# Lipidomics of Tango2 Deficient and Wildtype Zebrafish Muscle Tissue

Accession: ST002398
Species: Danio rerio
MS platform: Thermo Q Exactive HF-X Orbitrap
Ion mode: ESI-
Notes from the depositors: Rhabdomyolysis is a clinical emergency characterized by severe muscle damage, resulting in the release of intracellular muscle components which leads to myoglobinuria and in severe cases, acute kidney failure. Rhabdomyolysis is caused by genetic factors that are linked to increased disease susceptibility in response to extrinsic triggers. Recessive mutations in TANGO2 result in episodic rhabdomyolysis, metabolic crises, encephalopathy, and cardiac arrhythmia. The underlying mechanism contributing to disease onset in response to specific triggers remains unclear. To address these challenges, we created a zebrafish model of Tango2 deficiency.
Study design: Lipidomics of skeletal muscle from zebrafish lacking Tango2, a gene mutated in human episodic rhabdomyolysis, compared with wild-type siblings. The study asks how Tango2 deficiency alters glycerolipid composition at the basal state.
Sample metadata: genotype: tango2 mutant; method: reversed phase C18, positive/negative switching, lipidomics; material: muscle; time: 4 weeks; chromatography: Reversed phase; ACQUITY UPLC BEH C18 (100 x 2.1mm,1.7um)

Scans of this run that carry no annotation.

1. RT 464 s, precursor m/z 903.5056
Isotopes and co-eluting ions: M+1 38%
(78.9579,100)
(101.1125,44)
(152.9933,46)
(241.0132,77)
(301.2141,41)
(303.2339,51)
(520.6298,44)
(557.7066,41)
(701.9556,67)

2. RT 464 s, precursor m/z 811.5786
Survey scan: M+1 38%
(60.9321,20)
(78.9582,17)
(275.2027,22)
(276.2047,9)
(284.2470,10)
(297.2808,100)
(301.2153,12)
(327.2358,13)
(328.2375,13)
(347.2603,44)
(348.2620,38)
(425.7656,10)
(701.5730,16)
(811.5778,36)

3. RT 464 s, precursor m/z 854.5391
(60.9277,71)
(78.9581,100)
(109.9215,31)
(137.0073,36)
(152.9953,67)
(213.0148,37)
(241.0138,46)
(281.2495,99)
(324.0984,33)
(327.2343,57)
(439.8082,38)
(484.2859,37)
(589.8253,49)
(604.8140,41)
(701.6559,57)
(719.9116,38)

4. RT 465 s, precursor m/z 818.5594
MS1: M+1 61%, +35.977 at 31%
(60.9319,13)
(78.9581,13)
(140.0111,8)
(267.1964,4)
(279.2354,12)
(280.2364,6)
(301.7048,8)
(347.2598,100)
(365.2721,20)
(436.2852,9)
(474.0581,4)
(512.7838,4)
(629.5768,4)
(784.5504,13)

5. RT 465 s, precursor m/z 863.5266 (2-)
(284.4880,29)
(299.5916,32)
(301.6585,98)
(435.0204,100)
(504.2322,35)
(613.5476,32)
(702.1292,56)
(1149.5968,33)
(1555.7990,40)

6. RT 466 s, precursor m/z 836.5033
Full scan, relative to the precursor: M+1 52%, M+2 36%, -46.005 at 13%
(60.9327,27)
(78.9580,25)
(118.0586,14)
(152.9953,16)
(168.0429,16)
(203.1793,13)
(257.2274,19)
(277.2176,100)
(283.2653,24)
(301.2176,56)
(365.3352,14)
(635.2453,13)
(702.0652,19)
(786.5085,16)

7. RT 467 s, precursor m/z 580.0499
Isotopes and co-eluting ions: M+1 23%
(60.9311,1)
(157.0763,1)
(159.0826,1)
(233.1331,1)
(261.8896,1)
(317.7000,1)
(367.0351,9)
(491.0459,1)
(511.0466,1)
(559.0371,1)
(560.0428,2)
(580.0501,100)

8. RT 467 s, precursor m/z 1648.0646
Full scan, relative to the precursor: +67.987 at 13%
(223.4047,9)
(223.6227,10)
(257.2274,15)
(277.2181,87)
(301.2178,100)
(347.2536,13)
(502.2949,12)
(702.7403,14)
(786.5206,37)
(1003.1942,9)
(1206.7637,9)

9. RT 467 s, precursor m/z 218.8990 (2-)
(58.4424,13)
(60.5813,22)
(82.6845,14)
(132.9901,29)
(135.5247,14)
(145.1133,14)
(154.9918,17)
(155.0317,15)
(159.8935,16)
(160.8417,65)
(170.9872,64)
(171.0044,15)
(174.9900,100)
(175.0370,36)
(178.9927,75)
(179.0108,16)
(188.1571,14)
(190.9929,40)
(198.9819,55)
(198.9997,81)
(224.4397,15)

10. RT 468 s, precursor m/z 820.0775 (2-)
(150.0603,1)
(168.0428,1)
(180.0234,1)
(181.5792,1)
(246.4348,1)
(255.2323,2)
(275.2024,6)
(277.2162,5)
(297.2396,1)
(347.2607,8)
(348.2638,8)
(365.2655,3)
(366.2740,1)
(701.0839,1)
(760.4924,2)
(785.5576,6)
(786.5568,2)
(820.0770,100)
(1195.4589,2)
(1631.5975,1)

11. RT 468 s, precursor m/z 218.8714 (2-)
(54.2511,13)
(60.9309,32)
(132.9903,26)
(152.9965,14)
(154.9915,14)
(160.8419,33)
(170.9870,45)
(174.9901,100)
(175.0379,22)
(178.9926,50)
(190.9933,26)
(198.9820,62)
(199.0007,73)

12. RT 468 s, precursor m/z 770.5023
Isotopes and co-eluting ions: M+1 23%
(60.9291,30)
(227.2016,100)
(275.2026,44)
(421.9381,12)
(690.7147,14)
(701.2936,22)

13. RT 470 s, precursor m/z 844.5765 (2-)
(122.9860,3)
(129.3733,3)
(131.0930,2)
(133.6139,2)
(140.0110,5)
(152.5663,3)
(196.0373,3)
(218.9751,10)
(267.1948,4)
(347.2600,100)
(348.2620,3)
(365.2706,23)
(444.2870,5)
(462.2973,10)
(810.5697,36)

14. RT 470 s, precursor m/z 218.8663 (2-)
(53.5006,10)
(60.9327,28)
(64.6008,13)
(65.8834,11)
(91.9666,11)
(118.5981,11)
(132.9896,24)
(154.9930,14)
(158.8923,18)
(160.8419,37)
(170.9871,39)
(174.9896,100)
(175.0371,21)
(178.9924,52)
(179.0106,12)
(190.9922,18)
(198.9830,64)
(198.9992,77)

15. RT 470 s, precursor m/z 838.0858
(60.9280,29)
(60.9311,28)
(78.9582,29)
(257.2283,22)
(277.2173,100)
(278.2205,21)
(301.2187,81)
(302.2210,35)
(491.7396,19)
(701.4995,30)
(838.0835,76)

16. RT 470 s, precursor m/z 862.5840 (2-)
(60.9281,100)
(70.6587,35)
(71.1363,38)
(88.8637,34)
(110.7654,43)
(127.9434,33)
(131.1294,38)
(131.2609,33)
(145.9051,37)
(175.6329,39)
(201.8053,31)
(213.0146,74)
(292.0348,33)
(701.5724,67)

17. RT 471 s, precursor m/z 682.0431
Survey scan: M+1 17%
(87.9383,3)
(89.9869,3)
(92.9950,3)
(129.0557,3)
(143.0110,23)
(213.0145,39)
(229.0101,7)
(239.0111,4)
(289.1625,3)
(453.0337,100)
(467.0076,4)
(650.0557,10)
(682.0432,51)

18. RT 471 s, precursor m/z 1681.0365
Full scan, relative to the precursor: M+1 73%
(119.7646,31)
(152.9958,100)
(178.3970,27)
(189.0565,26)
(241.0119,58)
(262.9857,27)
(277.2164,26)
(279.2296,78)
(283.2396,31)
(327.2310,41)
(386.2249,28)
(701.7345,36)
(701.8561,53)
(879.5114,76)

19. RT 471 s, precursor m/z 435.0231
(152.9951,1)
(215.8836,4)
(215.9099,1)
(295.0104,1)
(306.9984,1)
(327.0066,3)
(347.0101,2)
(367.0185,1)
(374.9870,1)
(395.0020,1)
(415.0236,3)
(435.0233,100)

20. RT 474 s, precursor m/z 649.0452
(60.9367,3)
(66.9964,1)
(117.8526,1)
(124.9241,1)
(155.1751,1)
(213.0143,3)
(214.9942,7)
(215.0212,9)
(347.0119,2)
(387.0247,2)
(435.0230,18)
(435.0854,2)
(548.4090,1)
(580.0493,2)
(629.0423,4)
(649.0464,100)

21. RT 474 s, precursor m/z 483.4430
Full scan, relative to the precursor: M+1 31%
(59.0128,100)
(84.1014,2)
(133.0507,2)
(152.9954,7)
(423.4228,7)
(465.4352,4)
(471.0868,2)
(483.4433,42)

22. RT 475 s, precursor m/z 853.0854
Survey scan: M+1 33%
(60.9215,11)
(60.9247,15)
(78.9581,27)
(152.9952,54)
(213.0155,24)
(215.0303,79)
(215.0567,52)
(301.2188,28)
(452.4386,9)
(769.5754,9)
(853.0883,100)

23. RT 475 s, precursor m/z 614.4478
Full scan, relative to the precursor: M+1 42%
(60.9314,2)
(79.9563,3)
(362.2380,100)
(614.4467,12)

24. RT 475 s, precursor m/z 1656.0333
(123.8075,5)
(151.9088,6)
(152.9953,100)
(254.1428,5)
(283.2417,24)
(327.1932,5)
(327.2337,63)
(463.2266,43)
(477.2328,6)
(481.2376,16)
(538.5916,7)
(712.4452,20)
(791.4711,19)
(1110.6106,7)
(1247.9700,7)
(1516.2622,6)
(1581.0760,7)

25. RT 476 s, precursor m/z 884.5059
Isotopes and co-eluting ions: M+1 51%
(78.9580,36)
(122.0544,10)
(152.9954,100)
(159.0043,23)
(246.0361,13)
(301.2162,14)
(327.2336,15)
(463.2284,9)
(470.1691,10)
(574.2766,23)
(711.5016,37)

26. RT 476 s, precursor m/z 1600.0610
(197.0611,3)
(277.2181,100)
(325.8587,3)
(358.0613,3)
(469.1154,3)
(510.5987,3)
(712.8743,7)
(740.7892,3)
(762.5187,14)
(938.4885,3)
(1028.4728,3)
(1288.4789,3)

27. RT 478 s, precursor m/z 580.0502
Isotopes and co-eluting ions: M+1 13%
(60.9392,2)
(172.0591,1)
(299.0306,1)
(350.9614,1)
(367.0354,9)
(491.0453,2)
(540.0308,1)
(559.0355,2)
(560.0414,2)
(580.0501,100)

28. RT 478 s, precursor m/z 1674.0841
(130.0294,4)
(136.3504,5)
(168.0424,7)
(250.3317,4)
(257.2259,7)
(277.2178,100)
(283.2411,7)
(301.2180,30)
(327.2326,23)
(506.4258,5)
(552.3187,6)
(565.6759,5)
(603.3882,6)
(712.4073,18)
(755.0827,5)
(762.5124,19)
(836.5342,11)

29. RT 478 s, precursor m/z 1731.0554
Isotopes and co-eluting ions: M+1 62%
(152.1282,6)
(152.9952,100)
(171.0079,6)
(173.3632,6)
(215.6315,53)
(223.9068,6)
(283.2415,21)
(301.7116,7)
(327.2343,54)
(328.2362,10)
(463.2270,45)
(464.2257,13)
(481.2369,9)
(543.6666,7)
(791.4701,14)
(792.4741,9)
(1287.8325,7)

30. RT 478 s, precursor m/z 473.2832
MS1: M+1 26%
(80.0631,1)
(81.0481,1)
(116.1185,1)
(205.1590,4)
(215.7818,1)
(275.7200,1)
(350.1182,1)
(353.9861,1)
(363.0396,1)
(432.9913,2)
(452.9827,2)
(473.2833,100)

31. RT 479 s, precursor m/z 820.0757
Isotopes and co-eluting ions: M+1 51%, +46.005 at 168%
(60.9268,21)
(60.9299,25)
(74.0034,15)
(183.1546,15)
(269.2497,15)
(277.2176,25)
(279.2349,16)
(300.9407,16)
(702.3795,23)
(820.0747,100)

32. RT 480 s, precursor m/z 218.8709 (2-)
(51.5177,14)
(60.9326,38)
(68.1894,16)
(69.1170,16)
(80.7626,14)
(84.4559,12)
(104.9949,12)
(112.2073,12)
(113.8657,12)
(132.9894,16)
(135.0244,14)
(154.9918,21)
(158.8931,14)
(170.9870,37)
(174.9901,100)
(175.0377,29)
(177.6091,13)
(178.9931,66)
(179.0096,21)
(190.9928,44)
(198.9819,53)
(198.9995,89)

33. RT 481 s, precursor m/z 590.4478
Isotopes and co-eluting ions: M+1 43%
(60.8992,3)
(80.9641,6)
(152.9972,3)
(215.0562,5)
(215.0873,22)
(215.1230,9)
(215.1474,3)
(233.9468,3)
(257.2165,3)
(333.2115,9)
(349.8028,3)
(350.2361,13)
(590.4480,100)

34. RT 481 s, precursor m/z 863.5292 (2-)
(154.4020,42)
(226.6525,48)
(247.5492,42)
(387.0210,50)
(400.4981,42)
(419.0455,41)
(435.0199,100)
(580.0493,71)
(631.5577,49)
(702.7226,73)

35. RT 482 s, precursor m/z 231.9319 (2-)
(60.9310,5)
(60.9338,4)
(84.9378,27)
(85.9459,7)
(97.9450,3)
(98.9533,3)
(99.9249,96)
(100.9327,41)
(101.9404,5)
(113.9408,11)
(115.9199,62)
(116.9277,48)
(128.9276,6)
(129.9356,33)
(141.9353,7)
(142.9435,32)
(143.9514,46)
(144.9228,25)
(147.9462,12)
(157.9305,11)
(158.9379,4)
(160.0448,3)
(175.9415,100)
(186.9336,55)
(187.9415,66)
(218.9242,11)

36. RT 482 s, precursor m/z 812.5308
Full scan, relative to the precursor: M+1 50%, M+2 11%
(59.0128,13)
(60.9311,14)
(60.9341,7)
(78.9579,29)
(168.0426,19)
(180.0807,8)
(224.0704,17)
(257.2288,24)
(275.2027,20)
(277.2178,95)
(278.9205,7)
(301.2174,100)
(303.2336,89)
(329.2505,20)
(426.1988,7)
(436.3933,6)
(438.1282,8)
(497.3803,6)
(702.2638,7)

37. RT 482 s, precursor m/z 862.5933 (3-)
(208.4539,44)
(287.5906,47)
(301.6584,100)
(343.1118,49)
(702.4531,72)
(829.0569,65)
(1047.9944,56)

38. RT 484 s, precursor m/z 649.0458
(60.9326,3)
(179.9458,1)
(213.0148,3)
(347.0126,2)
(367.0164,1)
(373.2379,1)
(387.0249,3)
(435.0235,21)
(521.0270,1)
(570.3307,1)
(580.0522,3)
(629.0374,3)
(649.0464,100)

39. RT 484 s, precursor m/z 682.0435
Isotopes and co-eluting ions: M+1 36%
(60.9119,8)
(68.0419,3)
(143.0109,21)
(213.0144,39)
(215.0562,42)
(215.0814,10)
(229.0098,9)
(239.0105,5)
(257.0238,4)
(422.0656,4)
(453.0335,100)
(453.1069,5)
(497.3368,4)
(650.0516,9)
(682.0447,43)

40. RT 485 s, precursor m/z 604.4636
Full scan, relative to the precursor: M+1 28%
(60.9115,10)
(108.0824,4)
(215.0339,6)
(215.0592,60)
(301.7069,6)
(333.2123,6)
(336.2232,8)
(350.2373,60)
(379.3604,5)
(392.2499,14)
(482.2406,4)
(604.4633,100)

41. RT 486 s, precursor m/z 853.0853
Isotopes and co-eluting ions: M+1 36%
(60.9310,12)
(78.9582,16)
(152.9957,21)
(183.7794,8)
(213.0149,22)
(293.0679,8)
(301.2170,9)
(702.5855,15)
(853.0904,100)

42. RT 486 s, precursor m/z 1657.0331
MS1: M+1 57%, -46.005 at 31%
(152.9952,100)
(179.1954,12)
(221.1095,12)
(234.0809,12)
(283.2425,19)
(327.2337,65)
(328.2369,16)
(333.0603,14)
(339.4949,13)
(445.1604,13)
(463.2253,52)
(464.2277,22)
(481.2334,15)
(666.5696,16)
(712.4996,45)
(791.4860,15)
(1553.0099,16)

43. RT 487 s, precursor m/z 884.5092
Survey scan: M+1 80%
(78.9579,43)
(152.9952,71)
(159.0031,18)
(162.9310,9)
(177.0135,13)
(214.9943,100)
(215.0211,46)
(246.0386,13)
(283.2429,16)
(327.2347,11)
(379.9779,9)
(574.2758,16)
(579.0428,9)

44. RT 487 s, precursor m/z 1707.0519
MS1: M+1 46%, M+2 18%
(150.2244,12)
(152.9956,100)
(203.7429,13)
(228.7723,13)
(239.9944,13)
(283.2427,23)
(327.2345,72)
(463.2255,48)
(481.2361,22)
(499.0782,14)
(523.1492,13)
(658.2513,16)
(702.0881,19)
(782.6207,13)
(792.4849,17)

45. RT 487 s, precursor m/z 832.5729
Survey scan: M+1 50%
(60.9282,24)
(60.9314,11)
(74.1061,12)
(76.9885,10)
(78.9582,19)
(90.1118,11)
(293.1767,18)
(334.3659,12)
(347.2606,100)
(365.2697,21)
(702.0255,23)
(798.5756,14)

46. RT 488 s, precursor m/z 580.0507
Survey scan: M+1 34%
(144.1304,1)
(215.1824,8)
(215.2071,1)
(343.1097,1)
(359.2272,1)
(367.0350,9)
(491.0477,2)
(548.7642,1)
(559.0361,2)
(560.0429,2)
(580.0503,100)

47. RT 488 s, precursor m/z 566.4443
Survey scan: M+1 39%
(50.9398,3)
(55.0180,4)
(99.0078,100)
(219.0610,5)
(219.0852,7)
(508.4831,4)

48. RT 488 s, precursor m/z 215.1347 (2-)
(52.3501,6)
(60.9397,16)
(82.4531,6)
(87.9709,7)
(96.5319,7)
(116.9948,13)
(125.8725,41)
(126.8798,7)
(128.9950,23)
(145.8382,6)
(153.1280,11)
(157.8628,20)
(158.8207,6)
(159.0427,17)
(162.6685,7)
(166.9918,41)
(167.0086,10)
(171.1020,9)
(182.8595,100)
(186.9984,8)
(194.9872,69)
(195.0072,17)
(197.1171,8)

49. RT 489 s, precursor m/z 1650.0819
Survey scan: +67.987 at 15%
(118.8491,12)
(131.4513,11)
(165.3836,12)
(185.2816,10)
(275.2001,29)
(277.2184,100)
(279.2324,46)
(293.1841,12)
(301.7037,35)
(327.2322,19)
(370.0676,10)
(388.1977,11)
(557.7874,12)
(701.9396,14)
(762.5255,16)
(812.5288,17)

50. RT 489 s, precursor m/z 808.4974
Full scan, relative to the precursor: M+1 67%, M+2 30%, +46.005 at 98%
(59.0129,19)
(60.9288,27)
(78.9582,22)
(80.1012,12)
(86.8810,10)
(118.1414,11)
(140.0112,34)
(196.0374,16)
(257.2295,31)
(283.2450,39)
(301.2180,100)
(327.1974,13)
(327.2332,59)
(701.8700,12)

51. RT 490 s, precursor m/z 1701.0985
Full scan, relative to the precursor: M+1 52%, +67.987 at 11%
(168.0432,9)
(230.1992,5)
(277.2179,100)
(278.2197,20)
(283.2416,21)
(327.2343,49)
(328.2328,10)
(562.0181,5)
(701.5120,10)
(812.5287,22)
(813.5338,15)
(918.5680,6)
